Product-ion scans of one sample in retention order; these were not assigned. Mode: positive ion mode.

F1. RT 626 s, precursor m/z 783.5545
117.091 (6.3) 296.858 (6.0) 683.580 (5.5) 725.492 (5.4) 726.490 (5.2) 743.385 (8.5) 781.049 (5.5) 781.096 (16.2) 781.545 (13.1) 783.565 (100.0)

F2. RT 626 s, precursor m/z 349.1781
114.986 (47.6) 191.103 (47.6) 198.078 (45.2) 200.080 (45.2) 249.121 (54.8) 263.128 (59.5) 291.197 (66.7) 303.201 (71.5) 329.171 (64.3) 347.196 (100.0)

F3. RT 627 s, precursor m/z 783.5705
99.086 (4.7) 101.098 (4.7) 204.091 (5.0) 204.993 (6.3) 326.724 (5.2) 345.147 (5.2) 393.264 (5.0) 778.984 (4.9) 781.556 (14.7) 783.566 (100.0)

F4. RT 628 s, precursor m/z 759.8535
101.071 (14.1) 108.088 (14.4) 182.093 (12.6) 267.174 (10.5) 604.690 (9.3) 613.891 (9.6) 707.438 (12.6) 757.620 (100.0) 758.121 (17.4) 759.856 (50.1)

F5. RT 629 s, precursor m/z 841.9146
274.707 (9.3) 430.925 (9.8) 806.599 (8.8) 837.911 (13.0) 838.231 (14.2) 839.100 (9.1) 839.586 (17.2) 840.095 (13.5) 840.341 (18.9) 841.914 (100.0)

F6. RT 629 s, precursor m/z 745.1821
175.134 (18.8) 441.305 (14.2) 619.400 (19.2) 640.431 (14.2) 651.701 (18.5) 709.552 (14.2) 710.039 (38.5) 742.521 (18.1) 743.438 (18.8) 745.176 (100.0)

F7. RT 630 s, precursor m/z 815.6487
326.211 (41.7) 370.269 (35.4) 447.347 (35.4) 783.553 (43.7) 811.573 (100.0) 812.070 (89.6) 813.584 (74.0) 813.642 (39.6) 813.736 (35.4) 814.068 (45.8)

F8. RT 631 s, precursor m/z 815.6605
784.097 (16.7) 810.387 (8.5) 811.562 (17.4) 812.087 (14.2) 812.252 (9.0) 812.509 (8.7) 812.594 (14.7) 813.556 (16.4) 813.633 (13.2) 815.661 (100.0)

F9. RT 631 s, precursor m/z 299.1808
132.993 (7.2) 154.990 (5.2) 155.970 (6.3) 177.154 (7.0) 179.100 (6.1) 202.999 (5.4) 215.062 (5.9) 259.191 (4.7) 297.233 (5.0) 299.181 (100.0)
